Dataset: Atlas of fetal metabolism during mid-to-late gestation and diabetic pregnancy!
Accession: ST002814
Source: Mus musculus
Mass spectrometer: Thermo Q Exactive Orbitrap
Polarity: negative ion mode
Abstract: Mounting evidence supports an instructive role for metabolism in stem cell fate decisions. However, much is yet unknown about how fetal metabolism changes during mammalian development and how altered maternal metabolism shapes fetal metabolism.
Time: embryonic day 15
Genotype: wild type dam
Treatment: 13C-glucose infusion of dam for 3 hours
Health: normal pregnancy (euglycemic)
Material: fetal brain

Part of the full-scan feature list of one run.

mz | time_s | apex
232.0677 | 110 | 1.2e5
257.1383 | 110 | 6.9e4
285.2057 | 110 | 6.8e4
540.3281 | 110 | 5.7e4
435.2497 | 110 | 5.0e4
99.0435 | 110 | 4.9e4
155.0697 | 110 | 4.6e4
227.1756 | 113 | 2.1e5
375.0599 | 113 | 1.5e5
173.1167 | 113 | 1.1e5
145.1217 | 113 | 5.7e4
213.1118 | 113 | 4.7e4
182.9454 | 113 | 4.3e4
171.1011 | 116 | 1.4e5
183.1011 | 116 | 1.2e5
188.0372 | 116 | 1.1e5
164.9764 | 116 | 1.0e5
127.0748 | 116 | 9.0e4
218.0479 | 116 | 8.9e4
903.4591 | 116 | 8.4e4
145.0852 | 116 | 5.3e4
197.0805 | 116 | 4.7e4
241.1068 | 116 | 4.1e4
194.9872 | 116 | 4.0e4
186.0755 | 116 | 3.5e4
157.0853 | 120 | 2.3e5
238.1264 | 120 | 1.6e5
233.1017 | 120 | 1.2e5
214.1433 | 120 | 1.2e5
243.1589 | 120 | 1.0e5
173.0803 | 120 | 9.9e4
187.0960 | 120 | 8.5e4
185.0802 | 120 | 8.2e4
201.1118 | 120 | 8.1e4
162.0213 | 120 | 7.8e4
378.2397 | 120 | 7.6e4
226.1071 | 120 | 7.1e4
246.0793 | 120 | 7.0e4
201.0753 | 120 | 6.9e4
169.0855 | 120 | 6.7e4
170.0807 | 120 | 6.6e4
152.0700 | 120 | 6.4e4
215.0911 | 120 | 5.9e4
227.0913 | 120 | 5.1e4
241.1434 | 120 | 4.8e4
917.4737 | 120 | 4.7e4
216.1227 | 120 | 4.5e4
213.0760 | 120 | 4.3e4
220.0635 | 123 | 2.0e5
185.1279 | 123 | 1.3e5
145.0489 | 123 | 1.2e5
140.0700 | 123 | 8.0e4
223.0737 | 123 | 6.1e4
156.0650 | 123 | 5.7e4
102.0625 | 123 | 4.7e4
208.0270 | 123 | 4.2e4
182.9783 | 123 | 3.6e4
243.0861 | 123 | 3.4e4
184.9508 | 123 | 3.0e4
188.0913 | 126 | 2.0e5
184.0599 | 126 | 8.4e4
118.0493 | 126 | 6.3e4
184.9867 | 126 | 3.9e4
192.0487 | 126 | 2.8e4
876.5175 | 126 | 2.3e4
171.0105 | 126 | 1.8e4
186.1120 | 129 | 2.0e5
192.0595 | 129 | 6.2e4
151.0384 | 129 | 2.3e4
179.0100 | 132 | 1.7e5
91.0205 | 132 | 1.2e5
184.9663 | 132 | 5.3e4
242.0059 | 132 | 4.8e4
139.0054 | 132 | 4.6e4
182.9805 | 132 | 4.0e4
665.2985 | 132 | 3.9e4
206.0209 | 132 | 3.9e4
103.0748 | 132 | 2.9e4
231.1337 | 132 | 2.7e4
116.9269 | 135 | 7.7e4
191.0560 | 135 | 5.3e4
143.9139 | 135 | 3.1e4
126.0003 | 135 | 2.7e4
189.0751 | 135 | 2.6e4
178.0705 | 135 | 1.3e4
121.0122 | 138 | 2.0e5
121.0639 | 138 | 1.6e5
296.0809 | 138 | 1.3e5
149.0260 | 138 | 5.9e4
121.0093 | 138 | 4.7e4
121.0354 | 138 | 3.6e4
171.1123 | 138 | 1.9e4
77.0379 | 142 | 4.7e4
128.0701 | 142 | 1.7e4
234.0792 | 142 | 1.5e4
271.0936 | 142 | 1.3e4
176.0371 | 145 | 2.3e5
121.0146 | 145 | 1.8e5
232.1177 | 145 | 6.1e4
121.0337 | 145 | 5.5e4
121.0208 | 145 | 2.4e4
77.0129 | 145 | 1.8e4
185.0553 | 145 | 1.3e4
120.9927 | 148 | 1.8e5
121.0242 | 148 | 1.2e5
121.0232 | 148 | 1.2e5
182.9541 | 148 | 9.5e4
121.0619 | 148 | 8.8e4
146.0264 | 148 | 4.8e4
188.9849 | 148 | 4.0e4
411.1867 | 148 | 3.6e4
184.9528 | 148 | 2.7e4
127.0496 | 148 | 2.4e4
230.9849 | 148 | 1.8e4
188.0336 | 148 | 1.7e4
114.9563 | 148 | 1.7e4
174.0215 | 148 | 1.6e4
121.0130 | 151 | 2.2e5
241.0817 | 151 | 1.8e5
242.9816 | 151 | 1.7e5
120.9916 | 151 | 1.2e5
182.9346 | 151 | 1.2e5
182.9873 | 151 | 1.0e5
130.9295 | 151 | 8.1e4
121.0449 | 151 | 8.0e4
123.9004 | 151 | 7.9e4
114.9346 | 151 | 5.6e4
105.9343 | 151 | 5.1e4
183.0260 | 151 | 4.9e4
121.0463 | 151 | 4.7e4
132.9277 | 151 | 3.9e4
184.9311 | 151 | 3.9e4
253.0852 | 151 | 3.5e4
132.8662 | 151 | 3.5e4
166.0285 | 151 | 3.2e4
116.9327 | 151 | 3.1e4
99.0071 | 151 | 3.1e4
154.9968 | 151 | 1.9e4
126.0544 | 151 | 1.9e4
134.8633 | 151 | 1.7e4
479.2124 | 151 | 1.6e4
115.0020 | 154 | 1.1e5
277.0584 | 154 | 3.6e4
121.0169 | 154 | 2.9e4
118.0574 | 154 | 2.4e4
107.9326 | 154 | 1.7e4
121.0422 | 157 | 2.2e5
304.0772 | 157 | 6.4e4
184.9664 | 157 | 6.1e4
125.8986 | 157 | 2.4e4
210.0063 | 157 | 2.3e4
125.8974 | 157 | 1.7e4
121.0140 | 161 | 1.5e5
166.0451 | 161 | 2.0e4
357.0600 | 161 | 1.2e4
151.0496 | 164 | 1.3e5
361.0444 | 164 | 4.1e4
182.9314 | 164 | 4.0e4
377.1404 | 164 | 3.6e4
197.0214 | 164 | 2.9e4
166.0599 | 164 | 2.1e4
211.0362 | 164 | 2.0e4
138.9398 | 164 | 1.9e4
266.0094 | 164 | 1.8e4
323.0870 | 164 | 1.6e4
156.9417 | 164 | 1.6e4
264.0899 | 164 | 1.3e4
177.0212 | 167 | 1.3e5
206.0452 | 167 | 1.3e5
188.0549 | 167 | 7.6e4
137.0339 | 167 | 5.6e4
220.9348 | 167 | 3.4e4
172.0600 | 167 | 3.3e4
312.0097 | 167 | 2.8e4
343.0618 | 167 | 2.6e4
187.1071 | 167 | 2.2e4
235.9521 | 167 | 2.1e4
206.9484 | 167 | 1.7e4
421.1665 | 167 | 1.6e4
314.1345 | 167 | 1.4e4
209.0892 | 167 | 1.4e4
411.0879 | 167 | 1.4e4
161.0804 | 167 | 1.3e4
250.0355 | 170 | 1.1e5
113.0340 | 170 | 6.7e4
217.1179 | 170 | 6.1e4
188.9379 | 170 | 4.6e4
228.0499 | 170 | 3.9e4
272.0176 | 170 | 2.9e4
138.0544 | 170 | 2.8e4
166.9557 | 170 | 2.5e4
204.9119 | 170 | 2.5e4
199.0166 | 170 | 2.3e4
173.9561 | 170 | 2.3e4
355.0963 | 170 | 2.2e4
228.9304 | 170 | 2.0e4
151.0055 | 170 | 1.8e4
316.0434 | 170 | 1.3e4
255.0466 | 170 | 1.3e4
298.9121 | 174 | 4.2e4
